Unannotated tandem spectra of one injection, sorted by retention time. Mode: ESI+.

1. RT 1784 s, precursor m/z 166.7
[moz = 104.7 i = 13; moz = 106.9 i = 2; moz = 110.3 i = 2; moz = 120.7 i = 4; moz = 122.9 i = 3; moz = 138.9 i = 1; moz = 148.8 i = 43; moz = 149.6 i = 4; moz = 162.7 i = 2; moz = 166.8 i = 100]

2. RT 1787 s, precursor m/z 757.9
[moz = 248.9 i = 2; moz = 250.8 i = 2; moz = 264.9 i = 5; moz = 266.9 i = 9; moz = 280.8 i = 18; moz = 282.5 i = 9; moz = 284.4 i = 5; moz = 294.2 i = 2; moz = 295.0 i = 1; moz = 296.9 i = 1; moz = 297.7 i = 3; moz = 298.4 i = 100; moz = 341.8 i = 2; moz = 344.5 i = 6; moz = 354.1 i = 3; moz = 354.8 i = 5; moz = 356.9 i = 2; moz = 358.4 i = 31; moz = 370.7 i = 3; moz = 372.4 i = 2; moz = 386.7 i = 2; moz = 414.8 i = 12; moz = 428.7 i = 43; moz = 502.7 i = 73; moz = 518.8 i = 5; moz = 534.3 i = 1; moz = 740.7 i = 2; moz = 757.8 i = 5]

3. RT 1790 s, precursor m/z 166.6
[moz = 59.7 i = 3; moz = 104.7 i = 8; moz = 106.7 i = 9; moz = 117.5 i = 2; moz = 119.7 i = 4; moz = 120.9 i = 2; moz = 122.9 i = 4; moz = 123.8 i = 3; moz = 124.8 i = 5; moz = 138.7 i = 19; moz = 147.9 i = 16; moz = 148.8 i = 77; moz = 150.0 i = 5; moz = 166.8 i = 100]

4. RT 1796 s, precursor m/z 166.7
[moz = 67.6 i = 3; moz = 104.7 i = 4; moz = 108.7 i = 2; moz = 110.6 i = 2; moz = 120.6 i = 6; moz = 122.7 i = 1; moz = 124.8 i = 1; moz = 131.0 i = 2; moz = 137.9 i = 1; moz = 138.8 i = 11; moz = 146.7 i = 5; moz = 148.1 i = 6; moz = 148.8 i = 45; moz = 166.8 i = 100]

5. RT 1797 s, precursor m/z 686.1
[moz = 224.7 i = 1; moz = 225.9 i = 1; moz = 285.1 i = 5; moz = 286.8 i = 2; moz = 294.7 i = 1; moz = 298.6 i = 4; moz = 300.1 i = 2; moz = 326.6 i = 1; moz = 341.9 i = 3; moz = 354.7 i = 5; moz = 355.7 i = 4; moz = 356.6 i = 6; moz = 358.4 i = 16; moz = 359.6 i = 10; moz = 360.5 i = 11; moz = 374.7 i = 1; moz = 428.7 i = 58; moz = 429.8 i = 35; moz = 430.7 i = 100; moz = 444.5 i = 3; moz = 447.4 i = 2; moz = 490.7 i = 1; moz = 652.2 i = 2; moz = 652.9 i = 1; moz = 667.7 i = 2; moz = 668.7 i = 1; moz = 685.8 i = 42]

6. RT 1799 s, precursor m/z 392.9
[moz = 112.5 i = 5; moz = 113.5 i = 2; moz = 148.9 i = 81; moz = 149.9 i = 30; moz = 150.8 i = 6; moz = 166.6 i = 27; moz = 167.7 i = 22; moz = 210.7 i = 2; moz = 257.6 i = 2; moz = 260.3 i = 37; moz = 261.5 i = 52; moz = 262.4 i = 4; moz = 277.9 i = 3; moz = 278.6 i = 42; moz = 279.7 i = 100; moz = 280.7 i = 18]

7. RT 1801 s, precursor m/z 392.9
[moz = 112.5 i = 6; moz = 113.4 i = 8; moz = 114.7 i = 2; moz = 148.8 i = 75; moz = 149.9 i = 40; moz = 151.0 i = 4; moz = 161.5 i = 1; moz = 166.6 i = 35; moz = 167.7 i = 19; moz = 168.7 i = 2; moz = 199.2 i = 2; moz = 253.8 i = 1; moz = 257.6 i = 2; moz = 258.5 i = 3; moz = 259.5 i = 4; moz = 260.3 i = 33; moz = 261.4 i = 60; moz = 262.5 i = 2; moz = 278.0 i = 4; moz = 278.7 i = 50; moz = 279.7 i = 100; moz = 280.7 i = 11; moz = 298.5 i = 1; moz = 357.1 i = 1; moz = 390.5 i = 1; moz = 392.9 i = 1]

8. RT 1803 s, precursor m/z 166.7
[moz = 83.8 i = 6; moz = 94.8 i = 4; moz = 96.9 i = 3; moz = 104.7 i = 7; moz = 106.8 i = 2; moz = 108.7 i = 3; moz = 110.7 i = 3; moz = 122.4 i = 1; moz = 134.8 i = 1; moz = 138.7 i = 9; moz = 148.8 i = 83; moz = 166.8 i = 100]

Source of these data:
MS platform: LCQ Advantage
Run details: treatment: untreated; run type: medium control
Dataset: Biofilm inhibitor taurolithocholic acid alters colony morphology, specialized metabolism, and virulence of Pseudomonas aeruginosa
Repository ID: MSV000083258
